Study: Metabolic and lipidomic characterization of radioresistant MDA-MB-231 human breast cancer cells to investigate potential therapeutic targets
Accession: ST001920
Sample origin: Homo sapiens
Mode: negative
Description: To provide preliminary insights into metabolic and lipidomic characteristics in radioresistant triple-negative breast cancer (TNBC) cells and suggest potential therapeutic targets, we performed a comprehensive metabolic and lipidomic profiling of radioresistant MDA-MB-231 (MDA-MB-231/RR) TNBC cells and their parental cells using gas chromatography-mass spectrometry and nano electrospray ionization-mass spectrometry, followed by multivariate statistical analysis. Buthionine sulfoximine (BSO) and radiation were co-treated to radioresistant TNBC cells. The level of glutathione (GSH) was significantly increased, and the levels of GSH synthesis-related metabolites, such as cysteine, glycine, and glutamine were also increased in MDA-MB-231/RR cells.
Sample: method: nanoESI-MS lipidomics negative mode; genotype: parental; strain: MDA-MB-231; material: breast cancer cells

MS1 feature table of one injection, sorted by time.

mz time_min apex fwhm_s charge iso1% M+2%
759.5 1.38 5.5e3 8 - - -
831.5 1.38 4.4e3 10 - - -
510.2 1.38 3.9e3 7 - - -
606.4 1.38 3.6e3 4 - - -
784.5 1.38 3.4e3 2 - - -
597.2 1.38 3.4e3 10 - - -
1064.6 1.38 3.3e3 16 - - -
821.6 1.38 2.4e3 4 - - -
807.9 1.38 6.3e3 20 - - -
818.5 1.38 5.0e3 6 - - -
596.5 1.38 4.6e3 2 - - -
834.3 1.38 3.2e3 8 - - -
553.1 1.38 3.1e3 6 - - -
794.4 1.38 2.7e3 7 - - -
611.7 1.38 4.0e3 6 - - -
1065.2 1.38 3.2e3 12 1 100 -
804.4 1.38 2.7e3 4 - - -
716.6 1.38 2.5e3 5 1 53 -
817.9 1.38 2.4e3 2 - - -
758.2 1.38 5.7e3 12 - - -
807.3 1.38 4.9e3 2 - - -
888.6 1.38 4.9e3 4 1 55 -
832.3 1.38 3.7e3 9 - - -
551.9 1.38 2.8e3 7 - - -
749.6 1.38 3.3e3 6 - - -
1012.6 1.38 2.7e3 9 - - -
639.1 1.38 2.6e3 5 - - -
761.0 1.39 5.6e3 2 - - -
567.3 1.39 4.1e3 4 - - -
591.1 1.39 4.1e3 6 - - -
1041.6 1.39 3.2e3 6 - - -
812.2 1.39 2.6e3 9 - - -
1012.4 1.39 2.5e3 10 - - -
642.3 1.39 2.4e3 3 - - -
776.6 1.39 3.7e3 8 1 71 -
556.4 1.39 3.5e3 5 - - -
833.4 1.39 3.4e3 9 - - -
911.6 1.39 3.1e3 1 - - -
581.0 1.39 3.0e3 7 - - -
508.5 1.39 3.0e3 1 - - -
844.5 1.39 3.0e3 10 - - -
814.5 1.39 2.9e3 2 - - -
621.1 1.39 2.4e3 10 - - -
835.6 1.39 6.1e3 11 1 76 -
616.0 1.39 5.3e3 4 - - -
1038.4 1.39 3.7e3 4 - - -
534.1 1.39 4.0e3 6 - - -
774.5 1.39 3.4e3 7 - - -
820.5 1.39 3.0e3 4 - - -
1042.7 1.39 2.8e3 2 - - -
777.5 1.39 2.7e3 4 - - -
507.4 1.39 2.5e3 3 - - -
595.4 1.40 5.3e3 6 - - -
556.9 1.40 4.3e3 9 - - -
509.9 1.40 2.8e3 3 - - -
512.1 1.40 2.5e3 11 - - -
744.6 1.40 2.5e3 7 - - -
636.9 1.40 2.3e3 11 - - -
861.6 1.40 4.7e3 6 1 66 -
607.2 1.40 4.7e3 3 - - -
1040.6 1.40 4.4e3 7 - - -
617.0 1.40 3.5e3 5 - - -
630.2 1.40 3.0e3 4 - - -
747.6 1.40 5.9e3 3 - - -
589.2 1.40 4.8e3 18 - - -
588.1 1.40 4.7e3 10 - - -
510.4 1.40 3.5e3 8 - - -
1061.5 1.40 2.7e3 12 - - -
804.8 1.40 2.7e3 2 - - -
804.5 1.40 2.5e3 7 - - -
750.5 1.40 2.5e3 6 - - -
722.5 1.40 2.5e3 8 - - -
1088.3 1.40 2.3e3 7 - - -
883.6 1.40 3.1e3 8 - - -
600.1 1.40 2.8e3 1 - - -
807.1 1.41 4.3e3 3 - - -
591.2 1.41 3.8e3 5 - - -
632.2 1.41 3.4e3 8 - - -
1028.7 1.41 2.6e3 1 - - -
805.0 1.41 2.6e3 5 - - -
820.4 1.41 2.6e3 1 - - -
832.8 1.41 2.5e3 2 - - -
557.1 1.41 4.9e3 6 - - -
550.8 1.41 2.7e3 5 - - -
836.6 1.41 4.5e3 7 - - -
580.3 1.41 3.8e3 12 - - -
889.6 1.41 3.2e3 3 - - -
533.9 1.41 3.1e3 6 - - -
597.0 1.41 2.9e3 7 - - -
749.5 1.41 2.4e3 4 - - -
560.1 1.41 5.1e3 1 - - -
758.5 1.41 4.3e3 1 - - -
1036.6 1.41 2.5e3 2 - - -
840.5 1.41 2.4e3 3 - - -
840.3 1.41 2.3e3 2 - - -
746.5 1.41 3.4e3 4 - - -
774.9 1.41 2.6e3 2 - - -
1014.7 1.42 2.7e3 4 - - -
778.6 1.42 2.4e3 1 1 58 -
864.6 1.42 4.1e3 6 - - -
